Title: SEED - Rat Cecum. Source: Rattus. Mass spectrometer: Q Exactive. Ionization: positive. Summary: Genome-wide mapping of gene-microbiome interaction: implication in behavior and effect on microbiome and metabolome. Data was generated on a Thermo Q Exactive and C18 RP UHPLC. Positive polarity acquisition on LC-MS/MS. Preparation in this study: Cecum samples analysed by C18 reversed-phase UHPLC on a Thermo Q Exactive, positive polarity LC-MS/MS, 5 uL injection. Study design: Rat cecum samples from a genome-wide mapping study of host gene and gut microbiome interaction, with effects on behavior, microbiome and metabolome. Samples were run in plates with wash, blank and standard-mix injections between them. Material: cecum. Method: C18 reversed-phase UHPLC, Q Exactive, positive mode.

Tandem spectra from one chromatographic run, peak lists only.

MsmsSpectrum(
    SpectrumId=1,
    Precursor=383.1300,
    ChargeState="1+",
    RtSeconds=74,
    masses=[221.0142,223.0290,239.0244,241.0401],
    heights=[12,100,3,10]
)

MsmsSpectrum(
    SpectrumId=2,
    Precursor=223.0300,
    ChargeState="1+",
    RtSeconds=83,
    masses=[50.3183,50.3405,60.8591,61.3074,82.2766,87.5831,103.4710,131.6677,137.7495,159.0919,186.5390,221.0132,223.0288],
    heights=[6,4,5,6,6,6,6,6,6,14,7,93,100]
)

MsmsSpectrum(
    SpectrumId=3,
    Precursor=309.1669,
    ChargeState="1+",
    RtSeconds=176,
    masses=[68.7723,79.2391,81.4874,100.5946,164.9185,167.6938,309.1681],
    heights=[5,6,5,7,7,7,100]
)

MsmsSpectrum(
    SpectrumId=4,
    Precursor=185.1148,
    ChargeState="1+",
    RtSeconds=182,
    masses=[79.9603,84.9598,86.0964,129.0696,161.9292,185.1146],
    heights=[5,14,10,7,9,100]
)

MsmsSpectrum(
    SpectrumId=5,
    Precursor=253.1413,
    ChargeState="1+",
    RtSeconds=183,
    masses=[75.9676,81.0697,206.1538,234.1506,253.1403],
    heights=[6,4,20,14,100]
)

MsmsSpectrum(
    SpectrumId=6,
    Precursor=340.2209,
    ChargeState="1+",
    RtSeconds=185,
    masses=[100.0663,124.8632,135.0676,253.1889,310.2107,340.2205],
    heights=[3,3,3,16,12,100]
)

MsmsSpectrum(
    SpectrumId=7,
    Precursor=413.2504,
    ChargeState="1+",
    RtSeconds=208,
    masses=[50.0032,66.0956,83.8905,185.9779,395.2411,413.2504],
    heights=[4,6,6,7,12,100]
)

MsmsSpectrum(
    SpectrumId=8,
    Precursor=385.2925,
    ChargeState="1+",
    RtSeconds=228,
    masses=[134.9722,142.0481,247.9245,263.2070,311.8983,385.2914],
    heights=[3,3,3,3,3,100]
)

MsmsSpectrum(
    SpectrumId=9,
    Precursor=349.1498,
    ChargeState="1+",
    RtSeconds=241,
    masses=[76.9985,126.1164,152.0406,224.0658,225.0736,226.0809,242.2265,257.0638,349.1507],
    heights=[8,8,8,47,13,30,8,43,100]
)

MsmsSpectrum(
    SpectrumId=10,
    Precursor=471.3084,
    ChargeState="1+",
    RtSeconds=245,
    masses=[140.9048,143.8894,471.3098],
    heights=[6,6,100]
)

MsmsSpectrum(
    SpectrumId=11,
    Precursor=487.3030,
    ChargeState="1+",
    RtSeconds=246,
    masses=[63.9996,109.0649,147.8328,156.9972,217.7595,251.0525,265.1626,469.3303,487.2972],
    heights=[3,4,4,4,5,4,4,15,100]
)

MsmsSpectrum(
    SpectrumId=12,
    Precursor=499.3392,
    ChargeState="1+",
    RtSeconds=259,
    masses=[59.0498,84.9590,131.0704,144.0815,201.8126,244.1704,316.1957,405.8238,481.1820,499.3440],
    heights=[29,6,15,26,8,9,11,8,8,100]
)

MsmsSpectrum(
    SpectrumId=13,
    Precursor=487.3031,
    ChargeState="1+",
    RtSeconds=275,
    masses=[155.0054,207.8016,360.4069,447.2416,465.2515],
    heights=[19,27,23,32,100]
)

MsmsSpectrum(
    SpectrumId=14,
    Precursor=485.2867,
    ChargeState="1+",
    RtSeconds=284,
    masses=[149.0337,170.9279,467.2751,485.2822],
    heights=[3,3,21,100]
)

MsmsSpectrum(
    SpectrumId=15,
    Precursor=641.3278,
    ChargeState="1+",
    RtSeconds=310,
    masses=[212.0657,224.0658,225.0687,315.1670,337.1495,338.1520,349.1503],
    heights=[35,100,7,21,62,7,10]
)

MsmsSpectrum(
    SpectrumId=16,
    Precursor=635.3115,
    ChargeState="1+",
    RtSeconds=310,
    masses=[224.0595,242.0696,331.1348,343.1393,349.1432,350.1459,367.1537,385.1434,456.2151,510.2256],
    heights=[16,4,15,4,100,9,31,6,6,13]
)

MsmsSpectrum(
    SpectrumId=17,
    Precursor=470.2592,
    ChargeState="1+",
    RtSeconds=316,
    masses=[73.9930,75.0240,80.9479,85.9182,127.0583,268.7360,429.2332,430.2289,447.2412,448.2436,467.8026],
    heights=[4,4,19,4,4,4,32,5,100,8,4]
)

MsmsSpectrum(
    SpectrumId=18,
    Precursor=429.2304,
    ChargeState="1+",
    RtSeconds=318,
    masses=[75.0266,100.8668,105.0695,107.0856,142.9871,148.0335,151.8587,370.8309,393.4503,411.3269,429.2319],
    heights=[25,15,14,19,14,13,13,14,15,18,100]
)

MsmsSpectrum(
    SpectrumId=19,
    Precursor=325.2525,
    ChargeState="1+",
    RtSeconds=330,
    masses=[81.0696,91.0540,95.0850,105.0694,107.0851,109.1006,119.0851,133.1003,145.1010,147.1167,148.1193,159.1160,161.1312,165.1265,197.1314,199.1467,213.1640,215.1782,307.2411,308.2454,325.2500],
    heights=[3,3,9,10,6,8,7,3,34,92,6,8,9,10,6,7,11,7,27,3,100]
)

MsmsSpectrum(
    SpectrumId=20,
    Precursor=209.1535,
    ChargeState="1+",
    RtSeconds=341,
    masses=[84.9599,105.0335,117.9591,131.0491,143.9973,149.0595,192.1639,209.1532],
    heights=[12,6,9,23,7,12,5,100]
)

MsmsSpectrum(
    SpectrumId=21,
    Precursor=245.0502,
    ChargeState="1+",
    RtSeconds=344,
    masses=[55.0550,81.0700,93.0697,95.0854,105.0696,107.0854,121.1006,133.1007,135.1165,136.1204,145.1011,145.1586,148.1198,150.1352,188.1511,222.2824,245.0504],
    heights=[18,43,28,49,23,44,34,38,25,27,28,20,51,29,39,31,100]
)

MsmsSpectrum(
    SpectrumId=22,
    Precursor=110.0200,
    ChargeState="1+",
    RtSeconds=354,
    masses=[72.9373,77.9989,87.0041,90.9477,96.0092],
    heights=[11,10,100,4,11]
)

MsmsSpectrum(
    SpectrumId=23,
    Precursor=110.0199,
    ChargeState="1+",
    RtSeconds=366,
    masses=[72.9373,77.9988,87.0040,90.9475,96.0092],
    heights=[7,9,100,4,12]
)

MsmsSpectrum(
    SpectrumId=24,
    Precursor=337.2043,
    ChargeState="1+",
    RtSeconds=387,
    masses=[71.9230,191.1040,319.1944,337.2044],
    heights=[3,3,15,100]
)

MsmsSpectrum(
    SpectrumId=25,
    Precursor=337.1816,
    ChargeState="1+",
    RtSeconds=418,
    masses=[70.9581,72.9375,72.9624,74.0340,75.9846,81.0700,90.9478,257.0822,265.0894,331.1369,333.1509,335.1660,335.2019,337.1820],
    heights=[7,14,3,2,3,5,7,5,4,6,22,78,5,100]
)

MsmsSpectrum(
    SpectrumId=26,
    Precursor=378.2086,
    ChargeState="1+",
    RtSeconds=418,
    masses=[333.1493,335.1662,336.1708,337.1819,338.1852,353.1775,355.1930,356.1956],
    heights=[9,40,5,100,14,6,54,9]
)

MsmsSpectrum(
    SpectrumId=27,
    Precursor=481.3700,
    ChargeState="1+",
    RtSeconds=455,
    masses=[112.9825,191.1040,243.9076,305.8426,329.2454,382.9944,481.3634],
    heights=[7,28,8,7,10,7,100]
)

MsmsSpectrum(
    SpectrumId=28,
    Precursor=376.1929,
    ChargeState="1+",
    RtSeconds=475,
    masses=[80.9480,81.9692,132.9049,333.1503,335.1664,336.1730],
    heights=[4,5,5,19,100,9]
)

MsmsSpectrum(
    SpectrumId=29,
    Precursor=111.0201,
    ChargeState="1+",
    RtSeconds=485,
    masses=[70.9420,71.9296,72.9374,77.9989,87.0040,87.0470,88.0042,88.9525,96.0091,97.0095],
    heights=[15,4,6,6,100,11,35,5,11,19]
)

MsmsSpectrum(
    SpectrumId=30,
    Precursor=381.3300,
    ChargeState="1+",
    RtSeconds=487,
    masses=[85.0864,112.0336,129.0475,145.0428,202.9608,363.3175,365.2996,381.3297],
    heights=[3,4,25,24,3,5,5,100]
)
